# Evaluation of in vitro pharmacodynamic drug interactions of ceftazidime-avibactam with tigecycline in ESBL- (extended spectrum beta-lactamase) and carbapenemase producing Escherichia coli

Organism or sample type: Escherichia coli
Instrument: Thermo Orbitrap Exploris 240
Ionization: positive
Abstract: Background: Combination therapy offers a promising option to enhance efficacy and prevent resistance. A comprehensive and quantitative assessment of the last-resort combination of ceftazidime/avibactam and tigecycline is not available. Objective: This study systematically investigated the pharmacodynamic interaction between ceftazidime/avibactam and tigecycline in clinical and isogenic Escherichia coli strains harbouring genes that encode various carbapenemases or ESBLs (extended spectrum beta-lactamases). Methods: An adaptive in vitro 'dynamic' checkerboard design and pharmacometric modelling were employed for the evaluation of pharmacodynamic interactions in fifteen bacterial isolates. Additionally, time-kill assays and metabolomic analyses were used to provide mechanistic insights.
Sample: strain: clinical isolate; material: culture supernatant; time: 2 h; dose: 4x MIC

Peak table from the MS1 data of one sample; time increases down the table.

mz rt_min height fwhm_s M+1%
288.2028 9.80 3.6e6 10 14
357.1879 9.80 2.8e6 7 16
554.3026 9.80 1.3e6 8 -
427.1822 9.80 1.2e6 6 23
243.1450 9.80 1.0e6 14 -
512.2543 9.80 9.4e5 33 23
311.1347 9.80 8.7e5 7 -
630.3084 9.80 6.4e5 6 -
269.1503 9.80 6.2e5 5 -
90.0548 9.82 5.3e6 13 -
70.0650 9.82 5.2e6 6 -
203.1025 9.82 2.4e6 8 -
536.3186 9.82 1.3e6 10 31
287.1711 9.83 4.6e6 12 -
246.1447 9.83 2.8e6 10 11
269.1642 9.83 2.2e6 6 -
74.0599 9.83 2.2e6 7 -
120.0806 9.83 1.9e6 40 -
303.1660 9.83 1.8e6 9 11
626.3133 9.83 1.5e6 13 -
598.3188 9.83 1.1e6 11 -
269.1504 9.83 8.1e5 15 -
186.1236 9.85 2.0e6 6 25
304.1501 9.85 1.5e6 8 15
465.2010 9.88 3.0e6 9 19
616.2928 9.88 2.0e6 7 27
617.3608 9.88 9.8e5 9 -
129.0657 9.88 6.7e5 7 -
459.2449 9.88 6.7e5 8 -
86.0963 9.90 6.4e6 43 -
265.0852 9.90 4.7e6 6 11
233.1131 9.90 4.3e6 11 -
186.1236 9.90 4.2e6 9 12
161.0919 9.90 3.4e6 11 9
298.1871 9.90 2.9e6 12 -
287.1480 9.90 1.7e6 8 -
274.1396 9.90 1.1e6 10 15
175.1076 9.90 1.1e6 13 -
275.1236 9.90 1.0e6 10 -
410.1919 9.90 6.9e5 8 31
201.1233 9.90 6.1e5 15 -
118.0861 9.91 6.3e6 16 -
150.0582 9.91 4.3e6 10 -
376.1713 9.91 3.3e6 8 17
370.1583 9.91 1.2e6 9 19
261.1443 9.91 1.2e6 6 13
473.1877 9.91 7.2e5 12 -
274.1759 9.93 1.5e6 13 -
133.0316 9.93 1.0e6 110 -
166.0861 9.94 6.9e6 25 -
390.1869 9.94 3.1e6 9 17
483.2558 9.96 2.4e6 9 -
468.2086 9.96 1.9e6 7 24
74.0599 9.96 1.9e6 6 -
437.2505 9.96 1.3e6 9 -
90.0548 9.97 5.0e6 8 -
408.1763 9.97 1.9e6 8 22
186.6253 9.97 8.5e5 9 -
274.1871 9.97 8.3e5 11 -
488.3075 9.97 7.6e5 9 25
533.2325 9.97 5.7e5 25 -
423.2600 9.99 5.7e6 15 22
291.1425 9.99 2.1e6 7 13
269.1512 9.99 1.3e6 7 -
217.1545 9.99 8.2e5 101 -
269.1680 10.00 1.2e6 16 -
247.1353 10.00 9.8e5 10 -
432.2086 10.02 5.8e5 8 -
450.1868 10.02 5.8e5 8 -
170.0923 10.03 1.8e6 13 11
284.1714 10.03 1.5e6 8 14
258.1560 10.03 1.0e6 7 -
247.1173 10.03 5.8e5 11 -
148.0603 10.05 2.3e6 9 -
269.1105 10.05 2.3e6 9 -
229.1181 10.05 8.4e5 10 -
515.2320 10.05 6.5e5 7 -
493.2500 10.06 4.7e6 6 24
446.2970 10.06 2.4e6 11 26
248.1259 10.06 1.4e6 9 -
580.2819 10.06 1.2e6 6 29
72.0794 10.06 1.2e6 7 -
72.0806 10.08 5.2e6 28 -
334.1606 10.08 4.3e6 7 17
74.0599 10.08 1.8e6 7 -
537.2186 10.08 6.3e5 6 21
473.2240 10.08 5.9e5 10 37
118.0861 10.10 6.1e6 4 -
104.0705 10.10 4.3e6 34 -
269.1131 10.10 3.1e6 7 19
475.2395 10.10 2.5e6 16 20
166.0861 10.11 6.7e6 5 -
190.1185 10.11 2.2e6 7 8
304.1499 10.11 6.8e5 9 17
90.0548 10.13 4.7e6 12 -
291.0973 10.13 3.3e6 7 16
102.0548 10.13 1.4e6 47 -
244.1656 10.13 8.0e5 10 -
458.2969 10.13 6.0e5 12 25
414.2092 10.14 9.6e5 8 16
133.0606 10.14 6.1e5 7 -
751.3720 10.16 1.1e6 9 35
388.1348 10.16 7.8e5 6 -
398.1687 10.16 6.2e5 7 -
179.1283 10.17 1.8e6 8 -
150.0582 10.19 4.1e6 9 -
110.0568 10.19 7.7e5 6 -
60.0443 10.19 6.0e5 7 -
437.2505 10.19 6.0e5 9 -
72.0806 10.20 4.1e6 12 -
191.1025 10.20 3.0e6 10 7
587.2599 10.20 2.1e6 7 23
74.0599 10.20 1.9e6 15 -
106.0497 10.20 1.7e6 8 -
216.0866 10.20 7.6e5 8 -
410.1556 10.20 7.4e5 6 17
358.2463 10.20 6.7e5 10 -
270.1810 10.22 3.8e6 11 16
568.2718 10.22 3.7e6 15 28
345.2494 10.22 2.0e6 11 13
120.0654 10.24 5.0e6 7 -
457.2402 10.24 1.7e6 13 28
561.7981 10.24 1.1e6 10 75
346.0545 10.24 1.0e6 6 -
450.1869 10.24 5.6e5 6 -
354.2133 10.25 6.7e5 7 -
484.2033 10.25 6.5e5 10 -
608.2665 10.25 5.8e5 6 36
390.1868 10.27 2.2e6 8 17
269.1526 10.27 1.5e6 8 10
412.1840 10.28 8.0e5 11 -
331.1609 10.28 7.3e5 11 -
669.3191 10.28 6.6e5 10 -
70.0650 10.30 5.2e6 55 6
150.0581 10.30 4.3e6 22 -
272.1350 10.30 4.3e6 6 12
156.0767 10.30 2.6e6 16 -
537.2658 10.30 8.0e5 9 51
329.1816 10.30 6.2e5 17 -
67.2906 10.30 6.0e5 15 -
166.0861 10.31 6.4e6 11 -
270.1577 10.31 3.0e6 14 8
251.1501 10.31 2.8e6 40 -
555.2289 10.31 1.3e6 6 28
568.2597 10.31 8.4e5 6 -
245.1256 10.31 6.4e5 7 -
120.0653 10.33 4.2e6 4 -
269.1700 10.33 1.7e6 15 -
502.2501 10.34 3.3e6 7 30
246.1101 10.34 2.1e6 8 -
267.0949 10.34 1.7e6 10 16
516.3133 10.34 1.4e6 9 23
515.2815 10.34 1.4e6 7 25
591.2975 10.34 1.1e6 6 32
269.1479 10.34 6.7e5 9 -
403.2186 10.34 6.1e5 15 -
148.0603 10.34 5.9e5 10 -
259.1417 10.34 5.7e5 10 -
61.2787 10.34 5.6e5 8 -
489.2187 10.36 2.2e6 7 29
578.2659 10.36 2.1e6 6 28
70.0638 10.36 1.5e6 9 -
536.3073 10.36 1.0e6 7 28
356.1424 10.36 8.1e5 9 -
106.0497 10.36 5.7e5 19 -
343.1721 10.37 5.7e5 10 -
460.3125 10.39 6.7e6 9 22
755.3550 10.39 1.2e6 9 38
604.2813 10.39 9.3e5 9 27
112.0868 10.39 6.2e5 22 -
475.2393 10.40 1.5e6 7 21
199.0824 10.40 7.1e5 6 -
428.2102 10.40 6.6e5 9 37
322.1728 10.40 6.3e5 6 -
269.1512 10.40 6.0e5 5 -
276.1074 10.42 3.7e6 6 10
525.3389 10.42 2.5e6 26 28
256.1654 10.42 2.4e6 8 12
318.1656 10.42 1.1e6 6 16
411.2346 10.42 7.9e5 8 38
409.2555 10.42 5.8e5 7 -
323.1841 10.44 1.7e6 7 -
227.6547 10.44 1.5e6 14 34
517.2862 10.44 1.0e6 7 25
587.2861 10.44 9.9e5 10 -
361.1715 10.44 6.6e5 6 -
474.2188 10.44 6.3e5 7 20
365.2180 10.44 6.1e5 7 22
695.3458 10.44 5.9e5 13 28
74.0599 10.45 1.6e6 34 -
191.1025 10.45 6.2e5 6 -
290.1232 10.45 5.9e5 11 -
118.0861 10.47 6.2e6 8 -
244.1290 10.47 4.0e6 7 11
258.1559 10.47 1.3e6 7 12
372.1875 10.47 1.2e6 7 17
168.0766 10.48 4.8e6 6 10
120.0653 10.48 4.8e6 16 -
72.0806 10.48 4.1e6 18 -
586.2823 10.48 2.9e6 10 -
428.2864 10.48 9.6e5 24 25
608.2640 10.48 6.5e5 9 22
430.1928 10.48 5.8e5 10 -
86.0963 10.50 6.3e6 17 -
384.1874 10.50 3.1e6 9 18
120.0806 10.50 1.6e6 16 -
460.2331 10.50 8.9e5 9 -
506.2240 10.50 6.0e5 8 24
147.0762 10.51 2.7e6 5 -
227.1024 10.51 2.6e6 15 11
229.1293 10.51 1.9e6 8 12
467.2607 10.51 1.5e6 8 27
230.1497 10.51 1.2e6 7 -
244.1654 10.51 1.0e6 8 11
192.0864 10.51 5.8e5 14 -
485.2348 10.53 7.5e5 13 -
311.1234 10.54 2.1e6 7 -
293.1129 10.54 1.2e6 7 16
275.1347 10.54 6.6e5 6 -
346.1606 10.54 5.9e5 7 -
90.0548 10.56 4.6e6 17 -
230.1133 10.56 8.8e5 7 14
147.0762 10.58 3.4e6 10 5
221.1130 10.58 3.4e6 9 10
581.8135 10.58 1.1e6 13 67
520.2761 10.58 1.0e6 16 -
359.2649 10.58 8.9e5 11 15
556.2718 10.58 8.1e5 12 33
511.3231 10.58 7.6e5 11 30
458.2968 10.59 8.8e5 8 22
562.2709 10.61 9.7e5 8 39
414.1979 10.61 9.5e5 11 22
542.2559 10.64 6.3e5 9 17
166.0860 10.65 6.8e6 16 -
72.0806 10.65 4.5e6 6 -
90.0548 10.65 4.1e6 30 -
104.0705 10.65 3.8e6 22 -
345.2240 10.65 1.7e6 9 21
120.0806 10.65 1.6e6 4 -
290.2089 10.65 1.3e6 7 -
100.0756 10.65 8.5e5 114 -
495.2667 10.67 5.7e5 9 34
288.2109 10.68 2.1e6 21 -
288.1916 10.68 2.0e6 11 13
186.6251 10.68 1.6e6 6 -
310.1844 10.68 6.8e5 13 16
159.0762 10.70 2.4e6 4 -
70.0638 10.70 1.3e6 13 -
612.2979 10.70 6.6e5 20 -
323.1840 10.71 1.4e6 12 -
575.3979 10.71 8.0e5 12 -
72.0512 10.71 6.2e5 24 -
289.1999 10.73 4.5e6 24 8
120.0806 10.73 1.7e6 188 -
362.1555 10.73 1.0e6 6 23
131.1177 10.73 6.4e5 49 -
237.0901 10.75 1.7e6 19 -
288.1943 10.75 1.5e6 6 -
189.0868 10.75 1.3e6 8 9
166.0860 10.76 6.0e6 6 -
176.1028 10.76 4.8e6 6 7
159.0762 10.76 4.1e6 5 6
203.1501 10.76 2.3e6 11 9
288.1926 10.76 1.8e6 22 -
272.1350 10.76 1.2e6 6 12
376.1710 10.78 7.7e5 8 19
288.2193 10.78 6.0e5 12 -
467.2607 10.79 9.2e5 8 -
311.1235 10.79 5.7e5 7 -
290.1233 10.79 5.6e5 12 -
603.3337 10.81 3.0e6 8 31
260.2038 10.81 8.6e5 7 -
260.1877 10.82 9.3e5 9 -
84.0805 10.82 6.6e5 5 -
86.0963 10.84 5.7e6 13 -
274.1872 10.84 4.4e6 10 12
372.2366 10.84 9.3e5 7 -
744.3507 10.84 5.9e5 7 38
330.1769 10.85 2.2e6 5 14
428.2611 10.85 1.8e6 7 -
389.1187 10.85 6.2e5 6 -
186.6222 10.85 6.0e5 6 -
403.2296 10.87 1.3e6 6 -
414.1980 10.87 1.2e6 9 25
290.2091 10.87 1.1e6 7 -
359.2399 10.87 7.4e5 6 -
290.1344 10.87 6.1e5 7 -
444.2813 10.87 5.7e5 10 -
457.2401 10.88 4.2e6 6 27
70.0650 10.88 3.9e6 6 -
346.1829 10.88 1.7e6 6 -
267.1007 10.91 3.6e6 8 10
343.1721 10.91 2.2e6 6 -
228.4160 10.91 6.8e5 12 -
131.0530 10.93 5.6e6 9 13
130.0465 10.93 9.1e5 6 -
495.0777 10.93 8.5e5 6 -
175.1187 10.93 6.3e5 11 -
218.1246 10.95 4.1e6 8 9
153.0770 10.95 1.5e6 9 -
131.0337 10.95 1.4e6 9 -
556.3194 10.95 1.1e6 10 35
148.0352 10.95 1.0e6 6 -
297.1077 10.95 1.0e6 7 34
148.0662 10.95 9.7e5 6 -
103.0582 10.95 9.4e5 9 -
85.0283 10.95 7.9e5 8 -
148.0838 10.95 7.7e5 8 -
149.0666 10.95 7.0e5 9 -
148.0570 10.96 3.3e6 6 -
148.0650 10.96 2.8e6 7 -
148.0563 10.96 2.7e6 7 -
148.0550 10.96 1.8e6 5 -
149.0572 10.96 1.6e6 7 -
148.0670 10.96 1.4e6 4 -
228.4184 10.96 6.7e5 11 -
150.0580 10.98 3.0e6 7 -
476.2822 10.98 1.4e6 7 29
290.2099 10.98 1.2e6 5 -
451.2657 10.98 8.3e5 6 -
277.1545 10.98 6.4e5 5 -
129.1021 10.99 2.3e6 6 -
84.0791 10.99 1.5e6 6 -
295.1781 10.99 9.3e5 5 -
243.1702 11.01 5.4e6 6 14
261.1939 11.01 3.3e6 6 -
519.3859 11.01 1.6e6 5 27
244.1290 11.01 1.5e6 5 -
84.0807 11.01 1.2e6 7 -
299.0999 11.01 1.1e6 18 -
502.2978 11.01 1.1e6 7 25
65.0496 11.01 8.3e5 6 -
84.0803 11.01 7.6e5 12 -
282.1787 11.01 7.3e5 6 -
428.2612 11.02 1.5e6 8 26
361.7008 11.02 1.2e6 8 23
416.1774 11.02 7.9e5 6 -
86.0963 11.04 5.6e6 6 -
177.0869 11.04 2.3e6 6 -
376.1712 11.04 1.7e6 9 -
456.2085 11.04 1.1e6 13 -
546.2401 11.04 5.8e5 7 31
528.3134 11.05 6.3e6 6 25
246.1812 11.05 1.1e6 6 -
748.3723 11.05 8.3e5 6 29
515.2706 11.05 6.2e5 8 26
499.2982 11.07 4.5e6 6 23
260.1604 11.07 2.3e6 7 13
415.1933 11.07 1.8e6 6 12
488.3075 11.07 1.7e6 8 29
610.2821 11.07 1.5e6 29 33
201.0868 11.07 9.4e5 6 -
514.2978 11.07 9.2e5 10 28
442.2294 11.07 9.2e5 7 28
472.2874 11.07 6.1e5 8 -
166.0861 11.08 6.4e6 24 -
409.2443 11.08 6.2e6 7 21
70.0650 11.08 4.4e6 11 -
150.0582 11.08 3.7e6 10 -
343.2337 11.08 2.3e6 26 19
612.3455 11.08 1.0e6 9 31
86.0963 11.10 5.8e6 32 -
302.1708 11.10 4.5e6 9 16
331.2337 11.10 4.5e6 8 14
72.0806 11.10 3.6e6 10 -
458.2970 11.10 2.7e6 6 22
343.1610 11.10 1.9e6 18 17
362.1556 11.10 1.5e6 6 15
485.3078 11.10 1.3e6 8 21
203.1389 11.10 1.1e6 11 9
269.1605 11.10 8.7e5 29 16
320.1431 11.10 8.3e5 10 -
737.3565 11.10 8.1e5 7 37
584.2667 11.10 7.9e5 10 36
189.0868 11.10 7.2e5 6 -
120.0654 11.11 3.8e6 6 -
619.3272 11.11 8.7e5 12 -
388.1713 11.11 7.0e5 8 -
446.2429 11.13 1.6e6 11 19
354.1149 11.13 1.4e6 7 13
568.2718 11.13 8.8e5 17 -
319.1398 11.15 4.9e6 10 -
412.1712 11.15 4.7e6 6 21
446.7352 11.15 3.1e6 11 42
499.2507 11.15 1.2e6 8 23
543.2403 11.15 9.3e5 9 23
324.1186 11.15 8.0e5 7 16
423.2600 11.15 6.1e5 9 31
118.0861 11.16 5.1e6 35 -
190.1185 11.16 3.3e6 6 10
618.3237 11.16 2.6e6 12 -
354.1771 11.16 8.9e5 8 -
231.0974 11.16 6.4e5 16 -
173.0919 11.18 7.9e5 7 -
368.1470 11.18 6.8e5 9 13
390.2115 11.19 1.6e6 11 48
389.2393 11.19 1.4e6 7 16
603.3340 11.21 1.7e6 17 30
260.1894 11.22 8.3e5 6 -
625.2935 11.22 6.9e5 11 25
